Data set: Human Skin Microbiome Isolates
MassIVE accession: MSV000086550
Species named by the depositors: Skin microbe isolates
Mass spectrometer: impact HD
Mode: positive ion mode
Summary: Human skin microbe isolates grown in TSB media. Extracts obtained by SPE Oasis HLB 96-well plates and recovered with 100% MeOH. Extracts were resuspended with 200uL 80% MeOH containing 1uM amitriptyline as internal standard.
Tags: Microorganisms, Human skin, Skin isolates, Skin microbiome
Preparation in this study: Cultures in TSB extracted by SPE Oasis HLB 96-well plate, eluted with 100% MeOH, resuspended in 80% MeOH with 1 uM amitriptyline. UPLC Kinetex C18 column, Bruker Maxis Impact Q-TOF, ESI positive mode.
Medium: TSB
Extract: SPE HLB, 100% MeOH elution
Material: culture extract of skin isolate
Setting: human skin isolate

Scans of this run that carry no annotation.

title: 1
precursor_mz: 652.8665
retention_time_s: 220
mz_array: [584.3254,583.3223,509.2767,508.2741,480.2769,456.2636,455.2598,427.2637,410.2025,409.2010,381.2043,342.1709,310.1280,245.0992,227.0853,226.1010,197.1080,169.1109,120.0520,116.0412,86.0634,70.0290]
intensity_array: [329,792,240,557,204,180,537,238,258,999,566,613,340,491,313,266,223,621,247,368,234,233]

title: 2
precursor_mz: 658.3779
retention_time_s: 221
mz_array: [638.3522,584.3234,583.3229,486.2679,472.2842,455.2598,427.2641,360.1810,343.1732,342.1718,246.1001,245.0972,217.1156,211.1243,197.1069,195.0917,189.0657,183.1272,169.1099,120.0524,86.0626,70.0294]
intensity_array: [96,164,314,87,85,227,83,62,65,238,142,999,108,133,74,84,70,105,98,113,106,148]

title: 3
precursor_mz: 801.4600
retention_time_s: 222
mz_array: [799.4865,711.3934,681.9184,681.4186,607.3070,551.2865,550.2836,438.1999,437.1965,410.2044,409.2012,343.2319,342.2282,339.1275,338.1244,211.1248,197.1079,189.0661,183.1277,170.1134,169.1104,70.0290]
intensity_array: [103,76,103,99,162,130,307,270,999,155,611,158,748,95,521,372,184,77,378,90,839,118]

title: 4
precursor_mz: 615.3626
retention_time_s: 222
mz_array: [584.3240,583.3219,472.2861,455.2603,427.2649,343.1758,342.1715,314.1739,308.1836,245.1126,227.0853,226.1001,217.1143,211.1252,197.1089,195.0921,183.1269,169.1097,120.0519,116.0412,86.0638,70.0286]
intensity_array: [340,714,271,732,346,250,999,232,258,409,439,331,373,373,232,333,368,296,479,947,337,353]

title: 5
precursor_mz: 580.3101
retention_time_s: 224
mz_array: [500.2811,478.2251,424.2060,338.1246,263.1241,241.0651,231.1530,213.0685,197.1078,195.0559,183.1274,169.1110,167.0586,118.0573,86.0630,84.0101,72.0447,70.0294]
intensity_array: [272,172,327,207,226,184,514,228,248,206,151,999,237,348,748,159,153,449]

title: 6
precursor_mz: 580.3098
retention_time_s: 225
mz_array: [500.2824,478.2286,424.2069,338.1241,263.1237,241.0664,231.1532,213.0679,197.1081,195.0561,169.1104,167.0584,118.0573,86.0631,70.0290]
intensity_array: [244,185,378,242,162,149,453,175,234,279,999,222,269,699,378]

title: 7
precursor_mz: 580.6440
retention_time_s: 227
mz_array: [514.2668,500.2847,478.2270,424.2059,338.1220,263.1227,231.1521,213.0683,197.1081,195.0556,183.1274,169.1106,167.0582,118.0575,86.0632,72.0460,70.0289]
intensity_array: [171,198,178,415,214,330,448,243,299,254,169,999,206,320,669,172,521]

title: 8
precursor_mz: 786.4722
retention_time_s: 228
mz_array: [671.8868,615.3450,614.8438,566.8182,566.3161,552.8206,552.3221,478.2613,442.3049,441.3007,421.2382,393.2417,324.2162,308.1452,280.1517,232.1566,231.1526,211.1243,185.1438,183.1272,86.0629,70.0286]
intensity_array: [133,219,209,201,266,181,199,405,195,530,377,489,300,158,295,145,999,526,106,537,415,204]

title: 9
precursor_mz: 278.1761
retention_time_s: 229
mz_array: [278.1758,234.1182,233.1147,219.0935,218.0900,217.0828,206.0850,205.0810,204.0731,203.0654,193.0796,192.0701,191.0643,179.0631,178.0555,155.0608,141.0436,129.0421,117.0407,115.0249,105.0392,91.0217]
intensity_array: [319,97,675,102,681,117,71,528,331,316,155,252,999,338,289,369,95,207,622,118,520,418]

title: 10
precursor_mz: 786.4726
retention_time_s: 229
mz_array: [615.3438,614.8420,566.8174,566.3166,552.3184,478.2614,441.3011,421.2373,393.2414,360.1810,324.2165,280.1527,263.1222,232.1566,231.1525,229.1383,211.1258,189.0650,183.1277,169.1109,86.0628,70.0292]
intensity_array: [160,201,185,241,218,319,553,320,356,172,259,296,281,171,999,192,672,408,489,232,445,218]

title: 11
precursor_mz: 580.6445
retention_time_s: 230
mz_array: [526.2433,326.1598,266.1436,264.1288,263.1241,239.1209,231.1524,229.1377,226.1364,197.1072,195.0571,189.0658,183.1288,171.0541,169.1110,136.0502,129.0738,120.0518,110.0401,86.0630,84.0119,70.0293]
intensity_array: [189,159,176,216,999,342,331,456,285,281,164,212,186,311,722,249,266,245,349,443,193,648]

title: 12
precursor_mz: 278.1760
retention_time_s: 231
mz_array: [278.1758,234.1188,233.1152,219.0934,218.0901,217.0824,205.0811,204.0732,203.0660,193.0799,192.0697,191.0646,190.0562,179.0631,178.0554,155.0611,141.0440,129.0425,117.0405,115.0248,105.0392,91.0215]
intensity_array: [251,98,612,85,698,130,547,312,345,147,223,999,85,342,280,350,94,220,589,172,526,515]

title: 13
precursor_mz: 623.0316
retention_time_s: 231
mz_array: [623.0317,558.0154,541.0071,540.0031,477.9846,475.9892,457.9786,455.9815,415.9661,413.9698,395.9575,393.9629,373.9554,353.9457,351.9504,331.9431,329.9467,291.9254,290.9142,289.9292,269.9227,189.0663]
intensity_array: [856,343,72,999,391,245,56,206,125,148,43,241,45,52,90,128,47,46,53,62,53,68]

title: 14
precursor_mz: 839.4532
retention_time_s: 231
mz_array: [608.3514,607.3427,584.3227,583.3208,509.2742,508.2733,489.2355,480.2752,455.2559,437.1939,410.2043,409.2023,381.2037,360.1820,342.1707,263.1240,229.1384,227.0844,189.0650,169.1097,120.0529,86.0625]
intensity_array: [186,331,261,460,275,999,243,173,189,151,172,813,378,270,183,282,137,257,272,323,153,221]

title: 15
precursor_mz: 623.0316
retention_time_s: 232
mz_array: [623.0314,558.0148,541.0063,540.0031,477.9843,475.9889,457.9782,455.9820,415.9655,413.9709,395.9593,393.9627,373.9549,353.9460,351.9510,333.9380,331.9436,329.9459,290.9145,289.9293,287.9342,189.0656]
intensity_array: [802,342,87,999,389,229,66,206,137,155,43,258,50,49,89,44,136,42,48,74,48,71]

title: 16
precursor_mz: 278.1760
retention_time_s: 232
mz_array: [278.1741,234.1184,233.1144,219.0935,218.0902,217.0830,205.0816,204.0724,203.0647,193.0788,192.0692,191.0642,179.0633,178.0546,155.0613,141.0427,129.0413,117.0406,115.0245,105.0392,103.0215,91.0216]
intensity_array: [255,96,579,99,576,84,602,282,276,218,222,999,387,291,305,72,223,634,103,406,69,459]

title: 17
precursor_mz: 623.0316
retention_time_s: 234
mz_array: [623.0306,558.0143,541.0074,540.0034,478.9846,477.9854,475.9889,457.9793,455.9814,415.9652,413.9700,395.9583,393.9629,373.9561,353.9452,351.9497,333.9372,331.9425,289.9298,287.9337,269.9227,125.9634]
intensity_array: [834,317,88,999,39,374,221,53,205,138,145,40,239,44,50,90,44,126,66,41,45,40]

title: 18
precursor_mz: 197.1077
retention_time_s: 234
mz_array: [197.1077,180.0776,169.1090,155.0549,154.0484,153.0416,150.9461,149.0831,142.9267,141.1127,136.9908,132.9284,124.9906,124.0846,120.9801,100.0435,98.9453,98.0285,95.0516,72.9014,70.9241,70.0283]
intensity_array: [269,64,229,95,999,241,144,113,76,106,77,137,97,577,73,82,127,499,68,85,72,330]

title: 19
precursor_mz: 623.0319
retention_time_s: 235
mz_array: [623.0312,558.0151,541.0053,540.0035,477.9843,475.9888,457.9782,455.9820,415.9655,413.9698,395.9586,393.9626,373.9562,353.9456,351.9502,333.9398,331.9419,329.9467,290.9143,289.9302,287.9334,269.9231]
intensity_array: [765,336,84,999,375,229,61,194,127,164,52,259,43,56,87,45,132,43,48,74,46,51]

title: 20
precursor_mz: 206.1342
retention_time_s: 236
mz_array: [148.9870,106.0421,105.0392,103.0243,79.0192]
intensity_array: [26,47,999,169,113]

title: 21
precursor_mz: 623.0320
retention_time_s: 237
mz_array: [623.0317,558.0156,541.0056,540.0043,477.9857,475.9891,457.9775,455.9829,415.9655,413.9697,395.9605,393.9633,373.9556,353.9447,351.9501,333.9390,331.9431,289.9300,287.9349,269.9227,189.0665,125.9635]
intensity_array: [776,339,84,999,419,244,74,232,148,156,46,241,51,55,99,53,147,85,56,57,69,44]

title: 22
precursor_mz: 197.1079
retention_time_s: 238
mz_array: [197.1078,195.0916,169.1107,155.0566,154.0485,153.0407,152.0809,150.9436,141.1143,132.9320,125.0435,124.0842,116.9561,111.9991,106.9780,100.0446,99.0326,98.9441,98.0281,92.9902,72.0461,70.0292]
intensity_array: [369,96,169,61,999,144,58,130,58,87,71,404,86,55,55,199,77,166,378,94,205,538]

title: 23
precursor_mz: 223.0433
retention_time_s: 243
mz_array: [214.9653,210.9926,209.9890,208.9927,207.0120,192.9781,191.9857,190.9796,188.9976,169.0137,166.9996,148.9847,130.9749,119.0552,73.0119]
intensity_array: [62,73,130,844,999,61,76,719,71,136,69,122,276,70,110]

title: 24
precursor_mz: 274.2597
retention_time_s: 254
mz_array: [274.2599,256.2473,233.1170,212.1355,191.0619,169.9611,156.0560,148.9867,138.0641,130.9723,110.0406,106.0550,105.0418,102.0588,88.0432]
intensity_array: [999,191,50,34,46,55,41,73,34,58,43,44,54,43,54]

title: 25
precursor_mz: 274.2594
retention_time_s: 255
mz_array: [274.2601,256.2480,233.1167,191.0652,166.9990,155.0633,148.9860,130.9746,129.0749,106.0559,102.0607,88.0426]
intensity_array: [999,209,76,176,65,125,68,68,55,55,70,229]

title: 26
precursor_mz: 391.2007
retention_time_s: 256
mz_array: [391.2010,389.2072,373.1767,197.1073,148.9858,120.0302,110.0424]
intensity_array: [999,121,52,81,85,49,62]

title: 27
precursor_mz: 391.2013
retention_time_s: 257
mz_array: [391.2004,389.2110,358.1610,351.1329,303.1115,235.1027,217.1102,166.9979,148.9861,138.9787,130.9728,129.0762,120.0518,110.0417]
intensity_array: [999,204,50,60,77,48,52,57,109,53,145,60,85,107]

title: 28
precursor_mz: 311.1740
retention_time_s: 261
mz_array: [309.1187,237.0953,210.1001,209.0981,191.0847,181.1003,167.0009,153.0293,149.0696,148.9868,135.0160,133.0745,130.9740,125.0320,121.0724,111.0150,109.0697,93.0376]
intensity_array: [113,187,79,999,171,96,65,315,59,116,70,84,52,72,107,100,67,54]

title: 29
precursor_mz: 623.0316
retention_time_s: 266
mz_array: [623.0314,558.0145,541.0062,540.0035,477.9850,475.9888,457.9789,455.9820,415.9657,413.9699,395.9591,393.9630,373.9558,353.9466,351.9494,331.9435,329.9472,290.9147,289.9293,287.9336,269.9225,125.9637]
intensity_array: [820,337,98,999,399,224,65,206,131,159,42,230,46,48,93,129,44,48,79,57,45,42]

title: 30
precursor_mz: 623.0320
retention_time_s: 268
mz_array: [623.0312,558.0149,541.0057,540.0034,477.9846,475.9892,457.9779,455.9817,415.9654,413.9689,393.9624,353.9455,351.9505,333.9371,331.9424,329.9470,311.9359,291.9254,290.9135,289.9301,287.9343,269.9212]
intensity_array: [786,352,90,999,407,243,64,218,151,157,252,46,95,47,133,49,44,48,58,77,49,50]

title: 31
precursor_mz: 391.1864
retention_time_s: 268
mz_array: [391.1860,389.2023,376.1901,375.1877,374.1823,360.1631,359.1579,335.1196,318.1185,303.0958,227.0548,211.0597,195.0632,165.0624,154.9931,148.9869,147.0554,130.9751,120.0513,119.0590,110.0431,84.0474]
intensity_array: [999,66,60,328,890,169,426,335,56,74,115,265,47,50,50,83,42,88,68,41,40,39]

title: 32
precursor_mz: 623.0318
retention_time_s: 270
mz_array: [623.0313,558.0146,541.0070,540.0031,477.9851,475.9890,457.9807,455.9814,415.9653,413.9695,395.9599,393.9630,373.9573,353.9454,351.9499,331.9430,329.9467,291.9245,289.9303,287.9327,269.9239,125.9631]
intensity_array: [807,336,85,999,380,234,68,212,157,148,49,253,44,48,87,136,49,45,68,47,48,46]

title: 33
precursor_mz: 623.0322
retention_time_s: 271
mz_array: [623.0314,558.0148,541.0059,540.0036,477.9851,475.9898,457.9782,455.9823,415.9656,413.9702,395.9602,393.9625,373.9550,353.9464,351.9496,333.9388,331.9420,329.9466,291.9266,290.9146,289.9307,287.9346]
intensity_array: [757,293,92,999,399,232,59,218,130,151,42,241,44,45,108,39,148,54,43,44,75,43]

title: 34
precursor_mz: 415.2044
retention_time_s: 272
mz_array: [136.0553,135.0535,133.0394,120.0593,119.0566,117.0398,107.0547,91.0214]
intensity_array: [23,153,37,102,999,22,115,51]

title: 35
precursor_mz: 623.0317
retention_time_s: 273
mz_array: [623.0313,558.0143,541.0051,540.0040,477.9846,475.9899,457.9781,455.9827,415.9668,413.9706,393.9627,373.9551,353.9455,351.9506,331.9432,291.9240,290.9147,289.9296,287.9338,269.9227,125.9640]
intensity_array: [794,316,90,999,377,218,61,203,136,139,248,38,46,99,126,38,37,75,47,42,39]

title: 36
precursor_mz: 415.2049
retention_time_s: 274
mz_array: [148.9880,136.0548,135.0539,133.0368,130.9749,120.0595,119.0567,117.0417,107.0555,105.0382,91.0214]
intensity_array: [27,26,148,22,36,128,999,33,117,20,51]

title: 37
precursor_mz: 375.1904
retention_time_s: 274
mz_array: [375.1899,360.1873,359.1899,358.1866,345.1639,344.1661,343.1628,320.1281,319.1242,315.1289,302.1208,287.0968,212.0637,211.0596,195.0629,194.0556,179.0306,154.9920,138.9951,126.9934]
intensity_array: [972,60,285,999,42,193,683,26,112,23,71,36,32,205,50,25,103,52,26,23]

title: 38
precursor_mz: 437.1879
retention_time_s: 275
mz_array: [437.1866,421.1829,416.1889,415.1867,412.6790,399.1752,398.1785,397.1728,377.1932,376.1936,375.1891,358.1859,319.1284,303.1091,130.9768,110.0427]
intensity_array: [999,42,27,180,23,55,209,819,17,38,105,31,17,41,18,21]

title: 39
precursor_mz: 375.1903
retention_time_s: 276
mz_array: [375.1896,360.1859,359.1897,358.1866,345.1629,344.1652,343.1624,320.1282,319.1241,315.1287,302.1200,287.0967,212.0633,211.0594,195.0640,194.0542,179.0300,154.9917]
intensity_array: [999,67,272,981,39,196,650,21,108,28,66,32,31,173,47,24,88,53]

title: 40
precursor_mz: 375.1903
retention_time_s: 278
mz_array: [375.1895,360.1883,359.1899,358.1862,345.1641,344.1656,343.1623,320.1281,319.1244,315.1285,302.1212,287.0962,212.0625,211.0591,195.0627,194.0563,179.0308,154.9920,138.9937,126.9936]
intensity_array: [931,62,292,999,52,214,745,27,108,32,80,46,32,215,57,22,104,53,25,20]

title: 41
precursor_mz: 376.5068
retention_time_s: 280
mz_array: [360.1857,359.1926,358.1870,344.1671,343.1638,319.1262,318.2252,302.1229,223.0327,217.1159,211.0583,184.9655,171.0978,166.9991,154.9904,148.9871,130.9747,129.0767,116.9564]
intensity_array: [55,176,999,65,554,246,130,54,289,54,243,63,50,139,93,359,461,76,68]

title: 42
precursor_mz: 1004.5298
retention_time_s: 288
mz_array: [998.1894,644.2606,509.1637,418.2204,362.0923,345.1502,344.1458,327.1176,326.1328,247.0851,212.0841,168.9953,150.9814,148.9837,130.9783,129.0748,128.0426]
intensity_array: [50,110,52,49,61,129,999,199,55,66,203,50,59,88,99,57,50]

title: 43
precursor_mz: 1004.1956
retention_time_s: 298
mz_array: [1004.1950,998.5269,743.3345,644.2600,513.1910,509.1659,476.2549,362.0968,345.1498,344.1470,327.1174,247.0878,230.0584,229.0499,213.0823,212.0849,184.0881,150.9812,129.0768,120.0528]
intensity_array: [104,46,51,70,59,54,31,43,149,999,193,92,31,33,41,134,45,52,30,32]

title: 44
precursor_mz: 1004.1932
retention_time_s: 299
mz_array: [1004.1940,644.2578,530.1981,509.1629,362.0874,345.1483,344.1450,344.0798,328.1251,327.1191,326.1436,301.1016,247.0919,230.0873,230.0591,213.0885,212.0830,184.0838,168.9958,150.9835,148.9863,70.0277]
intensity_array: [99,56,38,90,50,195,999,42,45,179,50,38,45,34,65,39,183,36,48,78,46,36]

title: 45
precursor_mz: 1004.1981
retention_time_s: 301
mz_array: [710.3945,644.2631,509.1635,481.1764,362.0914,346.1517,345.1488,344.1461,344.0772,327.1191,323.1239,247.0875,228.1540,213.0905,212.0844,155.0598,148.9870,133.0373,127.0602,120.0529,88.0070,86.0649]
intensity_array: [31,34,67,35,54,60,205,999,34,164,37,74,37,30,151,30,59,31,40,47,36,42]

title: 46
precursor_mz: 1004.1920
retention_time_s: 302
mz_array: [1004.1954,644.2625,608.2368,530.2222,509.1712,362.0928,345.1479,344.1457,328.1198,327.1183,326.1320,299.1270,247.0876,229.0754,227.0908,213.0856,212.0852,184.0871,150.9844,148.9845,133.0347,120.0507]
intensity_array: [60,50,46,54,111,70,149,999,46,270,49,37,105,46,47,45,156,38,35,52,43,36]

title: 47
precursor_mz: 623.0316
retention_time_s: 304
mz_array: [623.0319,558.0156,541.0055,540.0035,477.9843,475.9894,457.9767,455.9824,415.9654,413.9699,395.9609,393.9620,391.9671,353.9463,351.9505,333.9388,331.9426,291.9255,290.9139,289.9297,287.9340,269.9212]
intensity_array: [753,302,95,999,395,204,73,209,146,170,51,255,46,53,105,54,129,48,45,84,52,52]

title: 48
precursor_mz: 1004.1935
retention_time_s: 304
mz_array: [1004.1913,998.8475,954.4395,656.3210,644.2578,608.2365,530.2204,509.1691,481.1703,359.1537,346.1502,345.1487,344.1462,328.1208,327.1200,247.0866,212.0843,150.9805,133.0350,130.9725,120.0498]
intensity_array: [148,28,32,29,79,55,47,41,28,27,28,105,999,46,133,67,130,62,29,54,50]

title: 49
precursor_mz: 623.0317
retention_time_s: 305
mz_array: [623.0312,558.0149,541.0060,540.0034,477.9847,475.9888,457.9792,455.9824,415.9659,413.9698,395.9580,393.9627,373.9555,353.9454,351.9494,331.9429,291.9264,290.9144,289.9297,287.9338,269.9211,125.9637]
intensity_array: [712,313,72,999,397,240,57,206,155,162,44,251,55,49,91,152,45,58,79,45,54,39]

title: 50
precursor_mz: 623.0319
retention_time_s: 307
mz_array: [623.0317,558.0145,541.0056,540.0032,477.9848,475.9885,457.9785,455.9831,415.9660,413.9700,395.9594,393.9627,373.9559,353.9456,351.9512,333.9390,331.9425,329.9475,290.9130,289.9305,287.9337,269.9229]
intensity_array: [786,322,88,999,384,247,70,189,142,167,51,237,48,49,89,47,135,45,52,84,53,52]

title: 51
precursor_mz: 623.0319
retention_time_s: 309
mz_array: [623.0317,558.0150,541.0064,540.0040,477.9852,475.9887,457.9775,455.9825,415.9659,413.9695,393.9624,373.9560,353.9466,351.9499,331.9432,329.9472,311.9357,291.9261,290.9136,289.9292,287.9333,269.9226]
intensity_array: [783,351,104,999,397,230,78,206,148,167,253,52,50,91,143,51,48,43,49,72,45,56]

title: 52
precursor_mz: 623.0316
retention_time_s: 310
mz_array: [623.0317,558.0147,541.0065,540.0036,477.9841,475.9895,457.9771,455.9825,415.9654,413.9703,395.9597,393.9626,373.9549,351.9499,331.9434,329.9476,291.9258,290.9130,289.9298,287.9345,269.9221,125.9636]
intensity_array: [809,334,87,999,390,221,57,209,142,154,42,259,48,112,122,47,50,54,66,46,43,43]

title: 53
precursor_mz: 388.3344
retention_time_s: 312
mz_array: [388.3336,284.2539,283.2492,269.2300,150.0857,148.9870,133.0787,132.0748,130.9746,114.0614,109.0741,88.0427,87.0099,85.0672,84.0484,70.0287]
intensity_array: [140,288,999,26,72,48,43,595,34,112,30,32,33,40,33,32]

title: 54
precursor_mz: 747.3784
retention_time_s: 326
mz_array: [747.3779,691.3162,568.2905,537.3044,194.9860]
intensity_array: [999,36,43,34,44]

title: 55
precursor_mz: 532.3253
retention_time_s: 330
mz_array: [532.3220,408.3352,312.2889,311.2827,263.1231,146.9492,129.0733,102.0615]
intensity_array: [190,71,197,999,66,39,39,51]

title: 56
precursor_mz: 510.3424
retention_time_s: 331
mz_array: [312.2868,311.2818,252.0663,224.0728,206.0624,178.0655]
intensity_array: [257,999,61,45,54,37]

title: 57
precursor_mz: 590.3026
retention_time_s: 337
mz_array: [519.2545,510.3328,498.2756,497.2726,313.2868,312.2869,311.2827,309.1892,244.0721]
intensity_array: [41,48,36,57,57,285,999,43,40]

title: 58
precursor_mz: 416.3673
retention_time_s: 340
mz_array: [416.3654,312.2857,311.2828,307.1031,251.0314,150.0876,133.0768,132.0748,114.0621,88.0448]
intensity_array: [164,252,999,24,76,58,59,717,105,30]

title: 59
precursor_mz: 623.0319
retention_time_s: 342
mz_array: [623.0309,558.0143,541.0063,540.0031,477.9852,475.9887,457.9785,455.9820,415.9661,413.9696,395.9575,393.9631,373.9556,353.9466,351.9497,331.9432,329.9464,291.9259,290.9130,289.9301,269.9221,125.9639]
intensity_array: [824,309,87,999,368,210,73,177,144,153,46,215,37,55,98,111,37,42,43,65,48,39]

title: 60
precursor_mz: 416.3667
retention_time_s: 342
mz_array: [416.3666,313.2889,312.2858,311.2825,251.0303,150.0870,133.0775,132.0743,115.0654,114.0614,88.0428,84.0441]
intensity_array: [183,29,279,999,72,59,66,805,27,85,35,25]

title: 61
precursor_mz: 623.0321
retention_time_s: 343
mz_array: [623.0318,558.0139,541.0049,540.0043,477.9847,475.9891,457.9776,455.9828,415.9654,413.9715,395.9599,393.9632,373.9567,351.9506,333.9368,331.9429,329.9474,291.9260,290.9138,289.9290,287.9348,269.9222]
intensity_array: [804,342,94,999,409,268,65,225,152,141,47,247,47,85,49,135,48,44,54,78,46,47]

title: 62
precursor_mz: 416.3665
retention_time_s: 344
mz_array: [416.3666,313.2927,312.2858,311.2826,251.0344,150.0870,148.9852,133.0762,132.0744,114.0621,88.0429,84.0457,70.0293]
intensity_array: [173,24,329,999,24,80,23,77,829,148,51,36,34]

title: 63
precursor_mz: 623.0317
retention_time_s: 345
mz_array: [623.0314,558.0158,541.0057,540.0035,477.9842,475.9888,457.9777,455.9817,415.9651,413.9699,395.9603,393.9631,353.9461,351.9507,333.9377,331.9422,329.9497,291.9261,290.9133,289.9297,287.9352,269.9217]
intensity_array: [798,356,94,999,361,220,60,204,152,154,45,244,48,91,44,126,47,43,46,73,51,54]
